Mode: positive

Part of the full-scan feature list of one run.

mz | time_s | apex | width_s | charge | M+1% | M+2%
353.259 | 638 | 5.1e2 | 6 | 1 | 26 | 6
335.251 | 638 | 1.8e2 | 7 | - | - | -
261.216 | 638 | 1.1e2 | 5 | - | - | -
730.266 | 639 | 1.9e2 | 6 | 1 | 69 | -
476.264 | 643 | 5.4e2 | 6 | 1 | 27 | -
519.311 | 646 | 4.0e2 | 6 | - | - | -
518.309 | 646 | 1.3e3 | 5 | 1 | 29 | -
277.206 | 660 | 8.0e2 | 7 | 1 | 25 | -
558.152 | 669 | 9.8e1 | 6 | - | - | -
333.231 | 669 | 8.7e2 | 7 | 1 | 29 | -
505.241 | 669 | 2.9e2 | 6 | 1 | 32 | 8
487.232 | 669 | 2.1e2 | 6 | - | - | -
1009.484 | 669 | 1.2e2 | 5 | - | - | -
469.219 | 669 | 9.7e1 | 4 | - | - | -
527.226 | 670 | 3.2e2 | 6 | 1 | 28 | -
469.225 | 670 | 8.8e1 | 6 | - | - | -
478.276 | 675 | 1.2e3 | 7 | 1 | 29 | -
337.268 | 675 | 1.1e2 | 5 | 1 | 30 | -
337.263 | 676 | 1.1e2 | 6 | - | - | -
542.306 | 678 | 2.3e2 | 5 | 1 | 29 | -
520.318 | 678 | 3.2e3 | 7 | 1 | 37 | -
579.267 | 679 | 4.2e2 | 7 | 1 | 36 | 12
561.260 | 679 | 9.2e1 | 6 | - | - | -
633.187 | 680 | 1.1e2 | 6 | 1 | 39 | 105
537.288 | 683 | 3.0e2 | 7 | 1 | 30 | 7
353.259 | 683 | 2.5e2 | 8 | 1 | 26 | -
522.270 | 684 | 5.7e2 | 6 | 1 | 29 | 8
527.225 | 689 | 2.1e2 | 6 | - | - | -
469.223 | 689 | 2.0e2 | 7 | - | - | -
487.232 | 690 | 4.1e2 | 6 | 1 | 34 | 27
333.233 | 690 | 2.3e2 | 8 | - | - | -
982.524 | 690 | 9.3e1 | 4 | - | - | -
478.275 | 691 | 1.4e3 | 7 | 1 | 29 | 6
333.230 | 691 | 2.1e2 | 6 | 1 | 29 | -
507.259 | 691 | 1.4e2 | 7 | 1 | 34 | -
335.248 | 691 | 5.1e2 | 7 | - | - | -
529.237 | 693 | 1.1e2 | 3 | - | - | -
542.307 | 693 | 2.1e2 | 6 | 1 | 33 | -
520.319 | 694 | 2.8e3 | 7 | 1 | 36 | 9
579.267 | 697 | 1.4e2 | 7 | - | - | -
537.287 | 698 | 4.2e2 | 8 | 1 | 36 | -
353.259 | 698 | 3.8e2 | 7 | - | - | -
532.335 | 698 | 9.1e1 | 7 | 1 | 41 | -
354.260 | 699 | 9.8e1 | 5 | - | - | -
337.265 | 702 | 2.0e2 | 8 | 1 | 23 | -
619.269 | 702 | 9.6e1 | 7 | - | - | -
579.274 | 702 | 9.4e1 | 6 | - | - | -
597.285 | 703 | 1.2e2 | 7 | - | - | -
279.224 | 707 | 2.8e2 | 9 | 1 | 23 | -
522.267 | 708 | 1.9e2 | 6 | 1 | 32 | -
496.325 | 713 | 1.3e2 | 5 | 1 | 26 | -
335.249 | 716 | 2.8e2 | 8 | 1 | 30 | -
433.223 | 716 | 1.2e2 | 7 | 1 | 28 | -
533.349 | 722 | 1.0e2 | 5 | 1 | 36 | -
484.373 | 722 | 2.0e2 | 7 | 1 | 27 | -
528.397 | 722 | 1.2e2 | 8 | 1 | 30 | -
313.227 | 723 | 2.6e2 | 9 | - | - | -
489.329 | 724 | 2.3e2 | 6 | 1 | 25 | -
357.249 | 725 | 5.8e2 | 8 | 1 | 25 | 5
445.301 | 725 | 4.2e2 | 7 | - | - | -
440.344 | 725 | 2.1e2 | 7 | - | - | -
379.296 | 725 | 2.0e2 | 7 | - | - | -
396.328 | 725 | 1.4e2 | 7 | - | - | -
366.313 | 725 | 9.8e1 | 8 | 1 | 32 | -
401.275 | 725 | 6.6e2 | 8 | 1 | 24 | -
335.267 | 725 | 3.1e2 | 8 | - | - | -
410.337 | 726 | 1.1e2 | 8 | - | - | -
454.282 | 728 | 5.1e2 | 8 | - | - | -
455.283 | 730 | 1.2e2 | 9 | - | - | -
371.268 | 730 | 1.4e2 | 16 | 1 | 24 | -
415.293 | 731 | 1.0e2 | 8 | 1 | 37 | -
579.279 | 731 | 9.5e1 | 8 | - | - | -
498.342 | 732 | 1.3e2 | 6 | - | - | -
496.322 | 732 | 1.5e3 | 8 | 1 | 32 | -
518.306 | 732 | 1.0e2 | 8 | 1 | 26 | -
522.341 | 736 | 3.6e2 | 8 | 1 | 33 | -
522.340 | 753 | 3.1e2 | 8 | - | - | -
473.331 | 761 | 1.0e2 | 12 | - | - | -
429.309 | 769 | 1.3e2 | 18 | 1 | 30 | -
385.282 | 770 | 8.9e1 | 5 | - | - | -
385.283 | 774 | 1.1e2 | 3 | - | - | -
509.273 | 775 | 9.1e1 | 6 | - | - | -
531.259 | 775 | 1.5e2 | 7 | 1 | 30 | -
337.264 | 776 | 3.2e2 | 8 | 1 | 25 | -
385.278 | 777 | 9.1e1 | 4 | 1 | 31 | -
385.287 | 779 | 9.0e1 | 7 | - | - | -
417.233 | 791 | 1.4e2 | 3 | - | - | -
457.222 | 792 | 1.6e2 | 12 | - | - | -
435.238 | 794 | 9.4e1 | 9 | - | - | -
337.264 | 794 | 3.3e2 | 12 | - | - | -
987.492 | 810 | 1.5e2 | 8 | 1 | 48 | -
465.248 | 810 | 5.0e2 | 10 | - | - | -
965.511 | 810 | 2.9e2 | 7 | 1 | 51 | 17
539.175 | 810 | 2.2e2 | 13 | 1 | 37 | -
483.259 | 810 | 2.0e2 | 10 | 1 | 30 | -
447.239 | 811 | 3.8e2 | 10 | 1 | 29 | -
270.090 | 811 | 1.2e2 | 11 | - | - | -
311.245 | 811 | 1.1e3 | 12 | - | - | -
312.254 | 811 | 3.0e2 | 11 | 1 | 18 | -
302.968 | 811 | 1.1e2 | 11 | - | - | -
505.239 | 812 | 6.4e2 | 12 | 1 | 27 | -
279.223 | 851 | 4.5e2 | 6 | 1 | 23 | -
335.143 | 851 | 2.0e2 | 5 | 1 | 24 | 40
448.247 | 867 | 1.7e2 | 5 | - | - | -
270.089 | 867 | 1.2e2 | 17 | 2 | 28 | -
539.178 | 867 | 1.8e2 | 19 | - | - | -
447.238 | 868 | 6.4e2 | 16 | - | - | -
465.248 | 869 | 6.5e2 | 16 | - | - | -
311.250 | 869 | 2.1e2 | 16 | - | - | -
505.239 | 869 | 5.9e2 | 16 | 1 | 24 | -
448.241 | 869 | 1.8e2 | 13 | - | - | -
541.173 | 870 | 9.8e1 | 9 | 1 | 33 | -
466.253 | 871 | 1.7e2 | 13 | - | - | -
256.256 | 879 | 3.0e2 | 5 | 1 | 20 | -
637.289 | 881 | 5.0e2 | 4 | 1 | 31 | -
659.269 | 882 | 2.4e2 | 4 | - | - | -
654.315 | 882 | 1.0e2 | 3 | - | - | -
541.189 | 882 | 9.9e1 | 13 | 1 | 32 | -
313.265 | 884 | 3.6e2 | 23 | 1 | 26 | -
541.196 | 888 | 1.1e2 | 16 | - | - | -
508.260 | 888 | 9.8e1 | 24 | - | - | -
314.269 | 888 | 9.5e1 | 5 | - | - | -
507.256 | 890 | 3.8e2 | 25 | - | - | -
282.271 | 893 | 4.4e2 | 5 | - | - | -
283.270 | 894 | 9.1e1 | 4 | - | - | -
184.982 | 899 | 9.3e1 | 10 | - | - | -
376.312 | 901 | 9.2e1 | 4 | - | - | -
337.161 | 901 | 1.5e2 | 4 | - | - | -
308.292 | 907 | 1.0e2 | 4 | - | - | -
111.013 | 908 | 7.4e2 | 58 | - | - | -
140.992 | 908 | 8.8e1 | 10 | - | - | -
113.012 | 911 | 9.1e1 | 36 | - | - | -
184.981 | 914 | 1.2e2 | 24 | - | - | -
140.989 | 914 | 9.5e1 | 7 | - | - | -
139.985 | 914 | 1.7e2 | 49 | - | - | -
112.011 | 915 | 3.8e2 | 52 | - | - | -
100.505 | 915 | 1.9e2 | 41 | - | - | -
111.517 | 916 | 1.4e2 | 45 | - | - | -
143.956 | 918 | 1.2e2 | 44 | - | - | -
593.260 | 920 | 5.7e2 | 4 | 1 | 39 | 13
559.120 | 920 | 1.5e2 | 3 | - | - | -
334.298 | 926 | 1.0e2 | 4 | 1 | 28 | -
536.505 | 926 | 1.0e2 | 22 | - | - | -
536.504 | 927 | 9.4e1 | 23 | 1 | 41 | -
566.545 | 927 | 8.9e1 | 4 | - | - | -
552.532 | 927 | 1.0e2 | 4 | - | - | -
184.980 | 928 | 1.0e2 | 7 | - | - | -
576.539 | 934 | 8.8e1 | 7 | - | - | -
550.520 | 935 | 1.1e2 | 22 | - | - | -
524.506 | 936 | 9.5e1 | 19 | - | - | -
538.521 | 938 | 1.1e2 | 29 | - | - | -
576.532 | 939 | 9.1e1 | 32 | - | - | -
550.512 | 939 | 1.0e2 | 4 | - | - | -
580.566 | 940 | 1.1e2 | 14 | - | - | -
562.521 | 940 | 1.0e2 | 26 | - | - | -
592.569 | 940 | 9.2e1 | 6 | - | - | -
338.333 | 942 | 2.5e2 | 9 | - | - | -
406.320 | 942 | 4.6e2 | 6 | 1 | 32 | -
550.518 | 942 | 1.1e2 | 5 | - | - | -
384.340 | 942 | 8.8e1 | 6 | - | - | -
564.533 | 943 | 1.2e2 | 89 | - | - | -
554.551 | 944 | 9.5e1 | 14 | - | - | -
590.543 | 945 | 1.1e2 | 4 | - | - | -
608.594 | 945 | 9.4e1 | 7 | - | - | -
524.500 | 947 | 9.7e1 | 9 | - | - | -
552.529 | 948 | 1.3e2 | 9 | - | - | -
538.519 | 948 | 1.1e2 | 27 | 1 | 45 | -
562.520 | 948 | 9.6e1 | 8 | 1 | 52 | -
552.535 | 948 | 1.2e2 | 54 | - | - | -
622.609 | 948 | 9.0e1 | 29 | - | - | -
566.548 | 949 | 1.3e2 | 90 | 1 | 42 | -
395.215 | 949 | 1.4e2 | 2 | - | - | -
606.583 | 950 | 1.1e2 | 4 | - | - | -
580.564 | 950 | 1.3e2 | 12 | - | - | -
576.531 | 950 | 1.0e2 | 3 | 1 | 59 | -
554.544 | 950 | 9.8e1 | 7 | - | - | -
590.551 | 951 | 1.1e2 | 18 | - | - | -
608.590 | 952 | 9.4e1 | 4 | - | - | -
562.514 | 954 | 9.0e1 | 18 | - | - | -
568.567 | 954 | 9.8e1 | 9 | - | - | -
536.504 | 954 | 9.1e1 | 17 | - | - | -
622.617 | 955 | 9.5e1 | 4 | - | - | -
524.506 | 955 | 9.1e1 | 8 | - | - | -
604.560 | 955 | 9.7e1 | 5 | - | - | -
634.608 | 957 | 9.5e1 | 10 | - | - | -
554.550 | 957 | 9.6e1 | 26 | 1 | 51 | -
582.580 | 958 | 9.0e1 | 23 | - | - | -
604.568 | 958 | 1.0e2 | 5 | - | - | -
284.285 | 959 | 7.6e2 | 4 | - | - | -
285.292 | 959 | 2.0e2 | 4 | - | - | -
550.523 | 960 | 9.9e1 | 4 | - | - | -
618.579 | 960 | 1.1e2 | 72 | - | - | -
250.173 | 961 | 1.3e2 | 4 | - | - | -
624.619 | 962 | 8.9e1 | 28 | - | - | -
310.282 | 963 | 2.1e3 | 3 | - | - | -
293.276 | 963 | 2.1e2 | 5 | 1 | 20 | -
620.594 | 963 | 1.2e2 | 52 | 1 | 50 | -
311.301 | 963 | 1.1e3 | 4 | 1 | 19 | -
222.141 | 963 | 1.2e2 | 4 | - | - | -
594.579 | 963 | 1.2e2 | 42 | - | - | -
619.590 | 963 | 1.1e2 | 4 | - | - | -
568.562 | 964 | 9.6e1 | 13 | - | - | -
632.595 | 965 | 1.0e2 | 16 | - | - | -
550.521 | 967 | 1.0e2 | 9 | - | - | -
582.579 | 967 | 9.8e1 | 10 | 1 | 45 | -
576.541 | 967 | 9.1e1 | 5 | - | - | -
578.548 | 968 | 1.3e2 | 46 | 1 | 48 | -
604.564 | 968 | 1.1e2 | 30 | 1 | 55 | -
550.515 | 968 | 1.0e2 | 17 | - | - | -
636.620 | 969 | 9.6e1 | 41 | - | - | -
576.532 | 970 | 9.3e1 | 6 | - | - | -
608.589 | 971 | 9.4e1 | 3 | - | - | -
336.312 | 972 | 1.2e3 | 2 | - | - | -
337.320 | 972 | 4.0e2 | 4 | - | - | -
319.291 | 972 | 3.4e2 | 4 | 1 | 24 | -
338.328 | 972 | 9.6e1 | 3 | - | - | -
290.203 | 973 | 1.4e2 | 4 | - | - | -
578.549 | 974 | 1.2e2 | 32 | - | - | -
568.567 | 974 | 1.1e2 | 4 | - | - | -
622.608 | 975 | 9.9e1 | 28 | - | - | -
578.546 | 975 | 1.3e2 | 10 | - | - | -
648.621 | 976 | 9.2e1 | 26 | - | - | -
632.589 | 977 | 9.3e1 | 8 | - | - | -
633.133 | 977 | 1.9e2 | 3 | - | - | -
592.563 | 978 | 1.2e2 | 29 | - | - | -
568.560 | 978 | 9.8e1 | 7 | - | - | -
580.564 | 979 | 1.3e2 | 48 | - | - | -
576.532 | 979 | 9.3e1 | 25 | - | - | -
594.576 | 979 | 1.2e2 | 53 | 1 | 56 | -
606.577 | 980 | 1.1e2 | 21 | - | - | -
552.536 | 981 | 1.1e2 | 12 | - | - | -
608.588 | 981 | 1.0e2 | 10 | - | - | -
582.579 | 982 | 9.4e1 | 7 | - | - | -
590.544 | 983 | 1.0e2 | 20 | - | - | -
550.517 | 983 | 9.7e1 | 7 | 1 | 44 | -
590.552 | 984 | 9.0e1 | 4 | - | - | -
634.611 | 984 | 1.2e2 | 6 | - | - | -
606.585 | 985 | 1.1e2 | 7 | - | - | -
643.279 | 987 | 9.0e1 | 3 | - | - | -
608.595 | 991 | 1.2e2 | 28 | - | - | -
622.610 | 991 | 1.0e2 | 9 | - | - | -
430.903 | 992 | 9.0e1 | 19 | - | - | -
582.574 | 993 | 9.0e1 | 34 | - | - | -
620.586 | 995 | 1.0e2 | 9 | - | - | -
101.067 | 995 | 1.3e2 | 72 | - | - | -
568.561 | 997 | 9.2e1 | 11 | - | - | -
413.250 | 1001 | 1.6e3 | 3 | - | - | -
414.260 | 1001 | 5.1e2 | 4 | - | - | -
391.275 | 1001 | 3.7e2 | 3 | 1 | 32 | -
803.520 | 1001 | 3.0e2 | 3 | 1 | 49 | 18
634.602 | 1002 | 9.7e1 | 11 | - | - | -
393.285 | 1003 | 5.2e2 | 3 | 1 | 28 | -
622.605 | 1005 | 1.1e2 | 21 | - | - | -
568.559 | 1005 | 9.1e1 | 10 | - | - | -
608.598 | 1005 | 9.7e1 | 5 | - | - | -
604.564 | 1007 | 1.0e2 | 16 | 1 | 63 | -
580.566 | 1009 | 1.1e2 | 12 | - | - | -
564.526 | 1010 | 9.9e1 | 3 | - | - | -
618.577 | 1012 | 1.1e2 | 23 | - | - | -
632.592 | 1013 | 9.3e1 | 32 | - | - | -
622.614 | 1013 | 1.0e2 | 5 | - | - | -
608.594 | 1014 | 1.1e2 | 15 | 1 | 58 | 83
634.611 | 1014 | 9.8e1 | 12 | - | - | -
393.288 | 1014 | 3.2e2 | 4 | - | - | -
394.297 | 1014 | 9.2e1 | 5 | - | - | -
536.150 | 1015 | 2.0e2 | 4 | 1 | 44 | 35
413.253 | 1015 | 1.7e2 | 5 | - | - | -
608.587 | 1015 | 9.9e1 | 4 | - | - | -
564.535 | 1015 | 9.8e1 | 10 | - | - | -
576.537 | 1015 | 9.6e1 | 8 | - | - | -
541.105 | 1015 | 1.0e2 | 6 | 1 | 48 | -
632.599 | 1016 | 9.3e1 | 5 | - | - | -
648.615 | 1016 | 9.0e1 | 12 | - | - | -
576.528 | 1018 | 9.0e1 | 19 | - | - | -
675.653 | 1021 | 5.3e3 | 3 | 1 | 49 | 13
338.867 | 1021 | 2.1e3 | 4 | - | - | -
339.123 | 1021 | 1.3e3 | 2 | - | - | -
338.765 | 1021 | 9.3e2 | 3 | - | - | -
321.303 | 1021 | 9.1e2 | 4 | 1 | 31 | 4
340.771 | 1021 | 8.1e2 | 3 | - | - | -
339.643 | 1021 | 6.8e2 | 3 | - | - | -
406.315 | 1021 | 5.2e2 | 4 | 1 | 32 | -
340.263 | 1021 | 4.3e2 | 2 | - | - | -
340.159 | 1021 | 4.3e2 | 3 | - | - | -
341.290 | 1021 | 4.3e2 | 3 | - | - | -
340.917 | 1021 | 3.7e2 | 3 | - | - | -
341.150 | 1021 | 3.7e2 | 3 | - | - | -
338.999 | 1021 | 3.2e2 | 3 | - | - | -
697.636 | 1021 | 2.8e2 | 4 | 1 | 52 | -
339.784 | 1021 | 2.5e2 | 3 | - | - | -
339.503 | 1021 | 2.3e2 | 4 | - | - | -
228.190 | 1021 | 2.2e2 | 5 | - | - | -
266.166 | 1021 | 2.2e2 | 6 | - | - | -
340.523 | 1021 | 2.1e2 | 4 | - | - | -
303.297 | 1021 | 1.4e2 | 3 | - | - | -
340.654 | 1021 | 1.1e2 | 4 | - | - | -
312.318 | 1022 | 3.8e2 | 4 | 1 | 35 | -
360.317 | 1022 | 2.7e2 | 5 | 1 | 24 | -
341.019 | 1022 | 1.1e2 | 4 | - | - | -
649.627 | 1022 | 9.5e1 | 9 | - | - | -
251.175 | 1022 | 1.4e2 | 5 | - | - | -
250.168 | 1023 | 6.7e2 | 7 | - | - | -
552.529 | 1024 | 9.5e1 | 20 | - | - | -
616.561 | 1024 | 9.2e1 | 14 | - | - | -
620.598 | 1024 | 1.3e2 | 8 | - | - | -
578.545 | 1024 | 1.1e2 | 4 | - | - | -
536.503 | 1024 | 1.0e2 | 3 | - | - | -
630.576 | 1024 | 9.2e1 | 10 | - | - | -
158.962 | 1025 | 9.1e1 | 7 | - | - | -
564.535 | 1025 | 1.1e2 | 4 | - | - | -
430.902 | 1025 | 1.1e2 | 5 | - | - | -
538.513 | 1025 | 9.3e1 | 7 | - | - | -
593.561 | 1026 | 1.1e2 | 6 | - | - | -
576.532 | 1026 | 1.0e2 | 3 | - | - | -
580.560 | 1026 | 1.3e2 | 6 | 1 | 58 | -
621.590 | 1026 | 8.9e1 | 14 | - | - | -
636.620 | 1027 | 1.3e2 | 23 | 1 | 53 | -
568.566 | 1027 | 1.0e2 | 6 | - | - | -
658.607 | 1027 | 9.8e1 | 17 | - | - | -
660.617 | 1027 | 1.2e2 | 12 | 1 | 53 | -
566.549 | 1028 | 1.5e2 | 14 | - | - | -
580.568 | 1028 | 1.4e2 | 8 | - | - | -
592.562 | 1028 | 1.3e2 | 12 | - | - | -
609.591 | 1028 | 9.7e1 | 17 | - | - | -
564.528 | 1028 | 1.3e2 | 14 | 1 | 51 | -
644.597 | 1028 | 9.1e1 | 4 | - | - | -
578.545 | 1029 | 1.4e2 | 23 | - | - | -
624.613 | 1029 | 9.7e1 | 10 | - | - | -
620.591 | 1030 | 1.6e2 | 71 | - | - | -
648.620 | 1030 | 1.2e2 | 11 | - | - | -
678.658 | 1030 | 9.1e1 | 14 | - | - | -
644.589 | 1030 | 9.4e1 | 12 | - | - | -
606.577 | 1031 | 1.7e2 | 28 | 1 | 54 | -
674.636 | 1031 | 8.9e1 | 24 | - | - | -
638.640 | 1031 | 8.8e1 | 4 | - | - | -
578.550 | 1031 | 1.3e2 | 7 | - | - | -
632.591 | 1031 | 1.3e2 | 18 | - | - | -
646.606 | 1031 | 1.2e2 | 35 | 1 | 53 | -
594.577 | 1032 | 1.5e2 | 47 | 1 | 57 | -
552.537 | 1032 | 1.3e2 | 16 | - | - | -
582.578 | 1032 | 1.2e2 | 21 | - | - | -
590.546 | 1032 | 1.2e2 | 25 | - | - | -
619.565 | 1032 | 9.6e1 | 11 | - | - | -
652.631 | 1032 | 9.1e1 | 6 | - | - | -
596.585 | 1033 | 1.2e2 | 17 | - | - | -
538.516 | 1033 | 9.9e1 | 19 | - | - | -
658.600 | 1033 | 9.6e1 | 15 | - | - | -
226.946 | 1033 | 1.9e2 | 55 | - | - | -
592.566 | 1033 | 1.3e2 | 7 | - | - | -
648.628 | 1033 | 1.2e2 | 12 | - | - | -
582.569 | 1033 | 1.1e2 | 3 | - | - | -
624.617 | 1033 | 9.3e1 | 5 | - | - | -
421.319 | 1034 | 2.3e2 | 13 | - | - | -
580.564 | 1034 | 1.4e2 | 13 | - | - | -
604.561 | 1034 | 1.3e2 | 55 | - | - | -
554.545 | 1035 | 9.4e1 | 10 | - | - | -
568.559 | 1035 | 1.0e2 | 5 | - | - | -
688.651 | 1035 | 9.1e1 | 20 | 1 | 60 | -
685.416 | 1036 | 1.5e3 | 6 | 1 | 47 | 13
694.478 | 1036 | 5.9e2 | 6 | 1 | 46 | 15
742.473 | 1036 | 5.4e2 | 4 | 1 | 57 | 15
763.496 | 1036 | 5.0e2 | 6 | - | - | -
764.507 | 1036 | 4.2e2 | 6 | 1 | 43 | -
663.437 | 1036 | 3.9e2 | 6 | 1 | 45 | 14
750.501 | 1036 | 2.3e2 | 6 | 1 | 55 | -
680.460 | 1036 | 9.4e1 | 4 | - | - | -
708.493 | 1037 | 5.6e2 | 6 | 1 | 51 | 15
742.477 | 1037 | 5.1e2 | 7 | 1 | 60 | 16
618.576 | 1037 | 1.3e2 | 20 | - | - | -
568.565 | 1037 | 9.7e1 | 10 | - | - | -
602.542 | 1037 | 9.2e1 | 10 | - | - | -
751.499 | 1037 | 1.2e2 | 5 | - | - | -
636.630 | 1038 | 1.3e2 | 7 | - | - | -
536.500 | 1039 | 9.3e1 | 22 | - | - | -
421.316 | 1040 | 2.1e2 | 5 | - | - | -
634.605 | 1040 | 1.5e2 | 51 | - | - | -
622.606 | 1041 | 1.4e2 | 46 | - | - | -
630.574 | 1041 | 9.8e1 | 24 | - | - | -
632.596 | 1041 | 1.2e2 | 11 | - | - | -
538.518 | 1042 | 1.0e2 | 28 | - | - | -
652.646 | 1042 | 9.3e1 | 14 | - | - | -
608.595 | 1043 | 1.4e2 | 8 | - | - | -
616.558 | 1043 | 9.4e1 | 12 | - | - | -
552.531 | 1043 | 1.1e2 | 23 | - | - | -
593.559 | 1043 | 9.0e1 | 16 | - | - | -
595.581 | 1043 | 8.9e1 | 7 | - | - | -
580.562 | 1044 | 1.4e2 | 19 | - | - | -
644.578 | 1044 | 9.3e1 | 4 | - | - | -
596.592 | 1044 | 1.1e2 | 9 | 1 | 48 | -
602.550 | 1044 | 9.5e1 | 8 | - | - | -
550.515 | 1045 | 1.1e2 | 28 | 1 | 56 | -
540.534 | 1045 | 9.0e1 | 8 | - | - | -
608.591 | 1046 | 1.3e2 | 12 | - | - | -
648.620 | 1047 | 1.3e2 | 28 | - | - | -
226.948 | 1048 | 2.0e2 | 5 | - | - | -
672.620 | 1048 | 9.0e1 | 16 | - | - | -
568.557 | 1049 | 1.1e2 | 12 | - | - | -
676.649 | 1049 | 9.5e1 | 23 | - | - | -
644.587 | 1049 | 9.0e1 | 5 | - | - | -
562.515 | 1049 | 1.0e2 | 27 | - | - | -
